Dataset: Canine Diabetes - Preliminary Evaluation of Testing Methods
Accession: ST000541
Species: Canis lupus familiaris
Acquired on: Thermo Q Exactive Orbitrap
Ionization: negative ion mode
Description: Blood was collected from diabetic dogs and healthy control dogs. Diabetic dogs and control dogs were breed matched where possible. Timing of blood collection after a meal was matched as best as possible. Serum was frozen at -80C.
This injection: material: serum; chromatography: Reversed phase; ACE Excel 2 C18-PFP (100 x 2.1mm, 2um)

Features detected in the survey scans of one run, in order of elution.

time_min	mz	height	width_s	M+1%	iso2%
0.05	143.036	3.7e5	1	-	-
0.05	108.020	3.4e5	1	-	-
0.05	126.031	3.2e5	1	-	-
0.05	125.047	3.1e5	1	-	-
0.05	128.010	2.8e5	1	-	-
0.05	122.047	2.7e5	1	-	-
0.05	132.021	2.1e5	1	-	-
0.05	119.025	2.1e5	1	-	-
0.05	155.021	1.9e5	1	-	-
0.05	124.015	1.6e5	1	-	-
0.05	126.905	1.2e5	1	-	-
0.05	148.063	1.0e5	2	-	-
0.05	145.027	6.2e5	1	-	-
0.05	165.906	4.8e5	1	-	-
0.05	159.042	4.7e5	1	-	-
0.05	119.036	4.6e5	1	-	-
0.05	126.936	4.6e5	1	-	-
0.05	121.016	4.2e5	1	-	-
0.05	135.031	3.8e5	2	-	-
0.05	133.052	3.5e5	2	-	-
0.05	144.032	3.1e5	1	-	-
0.05	134.047	3.1e5	1	-	-
0.05	94.004	2.5e5	1	-	-
0.05	200.044	2.3e5	1	-	-
0.05	188.033	2.1e5	1	-	-
0.05	165.041	2.1e5	1	-	-
0.05	202.048	1.6e5	1	-	-
0.05	187.037	1.4e5	1	-	-
0.05	173.058	1.4e5	1	-	-
0.05	212.044	1.3e5	1	-	-
0.05	186.053	1.3e5	1	-	-
0.05	146.036	1.2e5	2	-	-
0.05	179.057	1.1e5	2	-	-
0.05	173.047	1.1e5	1	-	-
0.05	96.020	1.0e5	1	-	-
0.05	198.053	9.8e4	1	-	-
0.05	218.043	9.6e4	1	-	-
0.05	214.048	9.2e4	1	-	-
0.05	201.064	8.9e4	1	-	-
0.05	214.060	8.5e4	1	-	-
0.05	203.032	8.2e4	1	-	-
0.05	194.030	8.0e4	1	-	-
0.05	168.990	7.9e4	1	-	-
0.05	227.044	7.3e4	1	-	-
0.06	174.887	6.0e5	1	-	-
0.06	157.052	5.8e5	1	-	-
0.06	163.898	5.8e5	1	-	-
0.06	802.561	5.6e5	1	44	-
0.06	110.036	5.5e5	2	-	-
0.06	120.057	5.4e5	1	-	-
0.06	163.063	5.0e5	1	-	-
0.06	132.057	4.8e5	1	-	-
0.06	148.052	3.9e5	1	-	-
0.06	123.902	3.9e5	1	-	-
0.06	136.052	3.9e5	1	-	-
0.06	124.052	3.9e5	1	-	-
0.06	134.036	3.8e5	1	-	-
0.06	826.561	3.4e5	1	45	-
0.06	90.009	3.2e5	1	-	-
0.06	171.068	3.0e5	1	-	-
0.06	84.951	2.8e5	1	-	-
0.06	828.575	2.8e5	1	-	-
0.06	159.068	2.6e5	1	-	-
0.06	186.078	2.5e5	1	-	-
0.06	149.995	2.3e5	1	-	-
0.06	123.056	2.2e5	1	-	-
0.06	172.063	2.1e5	1	-	-
0.06	850.561	2.0e5	1	-	-
0.06	104.025	2.0e5	2	-	-
0.06	203.937	1.9e5	1	-	-
0.06	150.067	1.8e5	1	-	-
0.06	184.063	1.7e5	1	-	-
0.06	198.079	1.6e5	1	-	-
0.06	138.067	1.5e5	1	-	-
0.06	134.072	1.4e5	1	-	-
0.06	82.041	1.4e5	1	-	-
0.06	162.067	1.3e5	1	-	-
0.06	91.030	1.2e5	1	-	-
0.06	177.078	1.1e5	1	-	-
0.06	162.982	1.0e5	2	-	-
0.06	308.916	8.9e4	1	-	-
0.06	187.063	8.8e4	1	-	-
0.06	190.074	8.0e4	1	-	-
0.06	202.074	7.9e4	1	-	-
0.06	115.921	5.4e5	1	-	-
0.06	114.934	5.4e5	1	-	-
0.06	109.986	3.2e5	1	-	-
0.06	118.927	2.7e5	1	-	-
0.06	384.936	2.1e5	1	-	-
0.06	99.926	2.1e5	1	-	-
0.06	852.575	1.6e5	1	-	-
0.06	216.853	1.5e5	1	-	-
0.06	328.904	1.4e5	1	-	-
0.06	129.976	1.3e5	1	-	-
0.06	114.990	1.2e5	1	-	-
0.06	252.904	1.2e5	1	-	-
0.06	318.872	7.8e4	2	-	-
0.07	134.865	5.5e5	1	-	-
0.07	326.903	5.3e5	1	-	-
0.07	146.923	3.7e5	1	-	-
